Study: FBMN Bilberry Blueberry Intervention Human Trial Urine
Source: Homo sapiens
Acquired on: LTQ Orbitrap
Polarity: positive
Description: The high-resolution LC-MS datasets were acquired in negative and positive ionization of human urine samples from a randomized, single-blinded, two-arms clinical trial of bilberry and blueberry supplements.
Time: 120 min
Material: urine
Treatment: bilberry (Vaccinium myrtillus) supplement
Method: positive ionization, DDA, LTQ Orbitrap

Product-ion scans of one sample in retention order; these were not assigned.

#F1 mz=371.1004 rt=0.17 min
91.8658  140
91.8815  84
91.8871  64
91.8903  71
91.9071  73
91.9129  70
91.9383  71
91.9586  57
91.9625  37
94.9590  48
95.0431  41
98.1211  45
129.0340  54
143.0269  124
191.7972  62
191.9618  46
212.0300  40
237.8199  51
262.7920  92
279.2650  53
296.0452  40
307.6670  88
316.6966  49
316.8125  59
341.4084  345
343.2368  104
348.9186  95
355.0689  1000

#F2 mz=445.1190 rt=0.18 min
128.1599  72
143.0329  155
156.9791  84
190.7764  54
191.7688  145
191.7863  76
191.8009  115
262.7792  136
307.6820  86
316.7002  111
316.8237  115
316.9949  78
341.0163  90
341.2840  82
341.4019  314
343.2284  89
348.9253  102
394.1897  60
429.0880  1000

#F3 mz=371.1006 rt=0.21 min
91.8623  95
91.8713  65
91.8867  74
91.8926  95
91.9035  80
91.9159  77
143.0309  102
156.9767  60
170.9571  52
173.0705  50
191.7756  90
191.8206  40
191.8536  53
191.8644  49
262.7931  77
279.2947  49
284.2654  47
307.6763  63
316.7917  46
332.3296  48
341.4177  332
343.2414  114
348.8914  68
353.2009  52
355.0692  1000

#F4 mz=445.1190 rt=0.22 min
139.9378  42
143.0332  103
156.9799  55
191.8492  93
191.9244  63
202.2290  57
262.7901  135
307.6747  70
316.7401  68
316.8813  73
341.0193  141
341.3171  70
341.4205  414
342.9948  48
343.2337  137
344.0113  49
346.3272  52
348.8990  96
353.1995  46
353.2256  46
359.0231  91
393.7194  52
394.9541  54
429.0880  1000

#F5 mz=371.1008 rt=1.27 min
91.8647  106
91.8740  123
91.8864  82
91.8941  131
91.9009  75
91.9122  81
91.9196  105
91.9445  69
92.0601  59
138.9865  59
143.0331  137
156.9792  97
191.8014  59
191.8159  65
196.8699  65
238.1259  57
262.8089  133
283.7789  73
287.9968  78
307.6783  116
316.6572  86
316.8415  69
341.3076  68
341.4107  481
343.1679  88
343.2599  171
355.0689  1000
369.3260  64

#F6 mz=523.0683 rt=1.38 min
134.0281  43
143.0176  39
147.9182  39
162.1187  31
173.0985  42
182.0809  365
191.8448  60
191.8679  42
191.9282  39
262.7959  92
269.0782  35
316.6951  48
316.7753  42
316.8203  42
316.8972  43
341.3903  301
343.2427  105
348.9250  46
353.2028  45
353.2558  75
363.1566  77
397.3206  40
443.1102  1000
467.1898  198
474.9190  89
480.7954  88
480.8658  57
498.6852  34

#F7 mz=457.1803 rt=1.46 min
143.0370  67
156.9830  30
191.7708  100
191.8178  32
229.1542  1000
262.7918  46
281.0756  96
341.4227  169
343.2380  43
348.9167  35

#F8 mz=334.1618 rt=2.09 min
91.8611  89
91.8717  131
91.8893  135
91.8957  119
91.8992  107
91.9194  136
91.9362  113
91.9419  107
143.0327  198
168.1854  83
190.8958  87
190.9230  160
190.9961  742
191.0631  131
191.7681  115
191.7881  140
201.1229  363
229.1178  1000
262.7889  178
316.1497  910
316.7505  94
316.8017  130
316.9103  97

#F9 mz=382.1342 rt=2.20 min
136.0614  1000
143.0340  51
168.1906  32
170.9601  31
262.7956  48
307.6815  46
316.8089  32
343.2424  42
348.9087  36

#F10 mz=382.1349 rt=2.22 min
136.0613  1000
143.0271  109
191.8335  51
191.9139  32
196.0759  34
262.7875  88
282.9014  38
284.1486  36
307.6676  53
316.8822  52
317.0277  41
343.2328  69

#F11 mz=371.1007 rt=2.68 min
91.8630  85
91.8746  78
91.8848  46
91.8943  67
91.9090  60
91.9203  85
91.9341  47
91.9460  73
91.9562  33
112.9914  33
143.0388  39
143.0508  33
191.7747  108
191.8011  41
191.8453  33
191.8775  42
191.9585  36
237.9630  41
262.7980  79
291.0456  80
299.7734  41
316.7888  59
316.9054  61
343.2458  101
348.9158  39
353.1841  48
353.2321  53
355.0689  1000

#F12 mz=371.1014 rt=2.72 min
91.8598  87
91.8699  84
91.8757  97
91.8837  39
91.8881  46
91.8936  56
91.9090  45
91.9198  90
91.9451  78
91.9717  66
91.9960  57
94.9577  57
143.0248  110
156.9725  46
173.0600  39
191.8072  44
191.8319  52
191.9893  41
262.7914  104
291.0441  50
292.0473  42
316.7714  55
316.8452  46
316.8899  84
343.2364  104
348.9206  76
353.1845  49
355.0690  1000

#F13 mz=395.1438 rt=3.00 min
130.9502  36
143.0385  82
156.9854  53
168.1911  70
168.2075  47
173.0737  37
191.7775  133
219.1121  1000
246.2795  37
262.7972  89
281.8781  50
307.6918  90
310.2570  40
316.6642  45
316.7096  53
316.8244  47
316.9265  40
316.9861  44
341.4247  326
343.2414  100
348.9076  64
353.2163  51

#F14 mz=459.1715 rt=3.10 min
128.1392  34
128.1691  53
138.8755  34
143.0346  73
156.9814  56
191.7681  92
191.8149  54
191.8903  49
194.0265  72
197.0916  348
243.9855  40
245.0758  68
262.7962  89
283.0741  189
307.6818  71
326.1339  1000
343.2429  76
348.9171  57
353.2038  51
383.8332  35
430.4629  40
441.1609  140
457.3691  37

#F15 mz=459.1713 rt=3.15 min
143.0325  66
191.8057  37
194.0266  186
197.0914  376
241.1026  31
245.0746  42
260.0297  33
262.7894  58
283.0741  407
298.1379  92
307.6761  59
326.1338  1000
341.2690  36
341.3799  250
341.4190  77
343.2322  86
348.9232  48
399.1811  31
441.1588  179
442.2845  39

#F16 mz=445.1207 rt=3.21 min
128.1696  95
143.0304  94
143.1585  66
144.0032  58
156.8630  52
170.9756  72
191.7797  109
191.8527  77
196.9083  64
234.2897  51
242.2742  56
262.7938  146
272.0252  62
291.7835  61
316.6738  89
323.1595  108
341.0193  110
341.3921  420
343.2417  137
357.0519  708
359.0292  84
427.1700  255
429.0875  1000

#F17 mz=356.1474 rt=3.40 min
91.8666  84
91.8761  123
91.8874  92
91.8952  101
91.9006  63
91.9134  125
91.9210  84
91.9392  81
116.0703  230
121.0638  118
143.0258  158
143.0990  70
156.9719  67
162.0541  91
180.0649  1000
180.1014  497
191.8204  86
262.7818  165
267.9979  79
285.0076  115
286.0088  285
307.6652  141
316.6713  68
316.8474  95
341.3627  93
341.4170  478
343.2211  142
348.9266  71

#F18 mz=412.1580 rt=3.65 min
102.0325  50
124.1541  54
143.0325  122
144.0176  46
161.0757  61
169.1966  59
170.9734  75
191.8055  50
191.8253  103
219.1040  219
236.0938  63
236.1314  519
262.7948  101
279.2605  68
282.0938  1000
283.3486  53
302.3373  47
307.6796  91
316.7510  63
316.8428  66
341.3999  424
343.2411  124
348.9230  74
353.1997  75
394.1422  99

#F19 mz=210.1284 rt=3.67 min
191.0889  273
192.0952  1000
193.1014  473

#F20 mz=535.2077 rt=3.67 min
191.0890  69
192.0952  263
193.1014  116
210.1281  1000

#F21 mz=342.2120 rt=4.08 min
88.0217  43
91.8622  96
91.8883  96
91.9143  55
91.9191  32
91.9274  38
91.9392  58
126.9895  34
128.1660  42
130.0320  44
134.0264  392
143.0275  91
167.0563  43
168.1937  54
173.0628  49
176.0372  923
191.7887  55
211.1439  131
251.2378  34
262.7977  98
273.8005  44
279.1468  48
280.2961  33
297.1537  1000
307.6672  60
316.6784  43

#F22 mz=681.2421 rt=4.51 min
188.7921  42
191.7711  118
191.7948  66
191.8124  46
191.8422  47
191.8702  64
191.8843  38
262.8078  87
307.6906  79
316.7484  56
316.9458  60
341.3571  66
343.2617  95
384.1907  51
435.8600  50
467.2148  220
474.9072  100
560.2219  1000
572.1465  235
621.1201  56
658.8405  49
672.7887  219

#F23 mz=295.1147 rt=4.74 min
70.9209  83
76.9165  66
91.8598  54
91.8766  132
91.8892  85
91.9010  69
91.9142  51
143.0262  128
150.0771  1000
168.2084  45
170.9720  54
173.0617  143
238.1034  50
245.7828  52
262.8158  47
262.8458  50
278.1266  47
282.9149  48

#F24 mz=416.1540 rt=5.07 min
124.1214  67
128.1597  103
143.0310  151
170.9830  75
173.0676  204
191.9105  72
199.7606  101
223.0960  829
231.2349  66
262.7909  180
267.7667  75
283.7731  80
301.1317  124
337.2188  65
341.2860  85
341.3990  507
343.2374  193
348.9438  104
353.1895  344
384.1980  73
398.2445  78
399.1317  131
399.1857  1000

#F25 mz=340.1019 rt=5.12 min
91.8661  32
128.1563  39
143.0402  47
164.0702  775
165.0735  1000
177.0534  39
190.9160  34
190.9281  36
190.9992  186
191.0532  32
191.0704  37
191.7759  60
211.1185  51
262.8075  46

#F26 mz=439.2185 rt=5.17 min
128.1426  89
128.1547  89
128.1622  102
143.0362  120
156.9824  89
168.1853  79
170.9793  62
178.8005  73
191.7721  114
256.1288  1000
262.7913  165
274.1398  319
278.7592  58
284.0247  61
307.6841  68
316.6595  60
316.7242  84
320.6787  60
341.3375  72
342.3193  66
343.2404  157
343.3189  72
348.9374  109
360.8723  61
428.8427  64

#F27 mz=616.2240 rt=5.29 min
170.9737  78
181.2271  66
191.7711  229
191.7986  76
235.1082  92
262.8125  118
263.0999  63
288.0824  91
307.6776  69
315.3452  55
316.7206  70
341.3296  90
343.2599  110
348.9238  111
371.1347  114
383.8668  53
389.1444  262
407.1552  278
417.1368  213
421.6632  59
435.1503  1000
444.1779  76
446.9629  72
459.4520  56
467.2148  252
474.9181  153
572.1346  324
598.2115  309

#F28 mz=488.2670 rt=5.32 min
128.1559  50
128.1691  84
143.0420  79
156.9904  55
191.0914  47
191.7780  87
207.1209  50
235.1170  250
262.7947  86
269.9555  33
279.1440  88
295.1726  39
307.6939  70
316.7771  41
319.6549  33
323.1696  144
331.6932  32
339.1991  68
341.1788  48
341.3275  36
343.2414  75
348.9283  46
367.1965  228
385.2111  43
397.2057  798
443.2113  1000
467.1864  178
474.9338  47

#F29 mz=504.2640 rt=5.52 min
191.0901  31
191.7739  55
235.1174  69
262.7827  49
279.1432  49
323.1689  53
343.2270  46
385.2070  32
411.2209  41
441.2320  329
467.1680  94
487.2373  1000

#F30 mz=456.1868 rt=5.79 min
195.0757  158
353.1606  101
381.1545  1000

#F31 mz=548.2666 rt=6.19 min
143.0300  42
173.0648  52
191.7912  45
220.0965  358
244.0914  45
254.1131  66
256.0915  53
262.8040  51
293.1862  82
295.1288  117
300.1192  131
316.7115  35
341.4229  165
343.2572  52
345.1804  455
348.9193  34
353.1940  72
375.1812  36
420.2133  94
464.2021  101
467.2052  117
473.2382  279
474.9205  41
480.7365  122
492.1972  91
502.2531  1000
504.2713  100
530.2486  157

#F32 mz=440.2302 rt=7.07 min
143.0356  71
191.7720  84
191.7931  31
191.8205  36
246.1239  100
262.7942  65
264.1349  1000
307.6848  36
316.6940  38
343.2406  62
348.8995  43
360.2731  875

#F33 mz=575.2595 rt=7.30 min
191.7728  48
191.8171  30
262.7946  50
293.1847  149
307.6947  37
316.7643  33
341.4139  152
343.2422  56
348.9154  40
399.2270  1000
467.1848  114
572.1569  121

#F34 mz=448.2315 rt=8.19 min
119.1532  38
122.0572  37
143.0365  80
151.1469  37
191.7900  76
191.8098  63
191.8896  34
191.9469  34
203.1188  37
219.1368  48
220.2696  41
237.1478  237
255.1579  64
262.7983  95
307.6877  64
316.7407  50
316.7845  43
316.9405  57
341.3550  44
343.2483  93
345.2990  43
353.2044  42
383.9113  39
412.2826  161
430.2941  1000

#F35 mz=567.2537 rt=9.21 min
191.7786  39
191.9103  32
262.7886  40
285.1863  33
307.7029  30
331.1904  89
343.2328  48
348.9179  33
461.2156  1000
467.1755  94
474.9152  42

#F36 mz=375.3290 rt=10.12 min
91.8689  47
91.8957  39
143.0336  36
191.7838  36
211.2051  256
262.8094  50
313.2367  1000
343.2610  51

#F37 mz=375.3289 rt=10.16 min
91.8695  44
123.1165  39
143.0205  39
173.0547  52
211.2050  247
229.2155  33
313.2366  1000
343.2415  37
353.1720  72

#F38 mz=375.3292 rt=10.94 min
91.8714  97
91.8819  117
91.8898  76
91.9080  86
91.9341  70
143.0410  119
161.9252  48
168.1982  71
176.8115  48
191.7729  89
211.2051  176
262.8121  133
313.2370  1000
316.7389  57
343.2630  133
353.2015  69
353.2783  77

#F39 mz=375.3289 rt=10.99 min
90.0372  50
91.8643  75
91.8773  90
91.8821  75
91.8872  116
91.8944  73
91.9025  62
91.9080  63
91.9133  108
91.9283  60
91.9384  79
92.0174  54
93.9220  42
143.0372  169
191.7728  132
211.2050  239
237.8978  51
262.8052  147
307.6869  101
313.2368  1000
316.7411  70
317.0029  56
343.2580  152
348.9288  62
353.2103  73
370.8041  60

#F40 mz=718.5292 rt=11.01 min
191.7758  77
191.7946  85
191.8116  63
191.9268  67
232.0122  68
262.8071  125
287.2573  115
307.6774  114
316.7146  84
316.8438  76
343.2574  164
353.2003  119
383.8185  69
417.2090  63
429.8880  68
467.2128  307
474.9461  90
499.8749  81
547.3330  95
572.1194  348
601.9703  69
616.9246  55
620.7352  78
621.0168  70
672.7822  310
701.5048  1000

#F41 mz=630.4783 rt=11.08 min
183.9288  32
191.7722  47
191.7833  50
191.8257  30
241.8647  31
243.2304  45
262.7256  35
262.8050  64
283.3022  36
287.2547  63
307.6839  56
316.6924  43
316.8136  42
316.8903  50
341.4074  41
343.2537  57
348.9220  57
353.2115  53
459.2790  87
467.1055  31
467.2057  179
474.9263  71
490.1977  34
572.1393  166
613.4504  1000
620.7828  35

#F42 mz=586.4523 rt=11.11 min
224.0104  31
243.2312  62
262.8134  64
287.2574  51
316.7339  47
316.8450  41
341.4062  38
343.2658  52
415.2537  90
466.8639  33
467.2212  143
474.9334  59
569.4251  1000
572.1306  131

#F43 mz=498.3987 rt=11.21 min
128.1657  57
143.0376  97
168.1831  36
168.1997  49
182.0095  41
191.7686  131
191.7845  84
191.8594  49
242.2962  47
262.8099  89
262.8332  37
262.9903  46
307.6914  70
316.6880  66
316.9010  58
341.6684  67
343.2596  101
407.9072  43
422.6550  49
467.2160  211
474.5050  39
474.9329  76
481.3730  1000

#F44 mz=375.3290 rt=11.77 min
91.8602  126
91.8700  116
91.8971  122
91.9053  88
91.9237  83
91.9310  67
137.1332  87
143.0411  146
156.9886  81
168.2014  98
191.7732  143
191.7962  84
211.2052  202
262.8128  121
307.6946  114
313.2366  1000
316.7022  95
316.8879  68
341.4046  80
343.2654  131
353.2222  66

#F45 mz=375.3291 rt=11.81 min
91.8640  86
91.8728  129
91.8787  100
91.8886  108
91.8948  111
91.8997  184
91.9069  105
91.9259  159
91.9516  94
94.9659  85
143.0379  188
156.9852  99
191.7683  148
211.2047  190
262.8084  143
307.6907  122
313.2368  1000
316.6912  85
316.8909  84
343.2571  159
353.2144  95
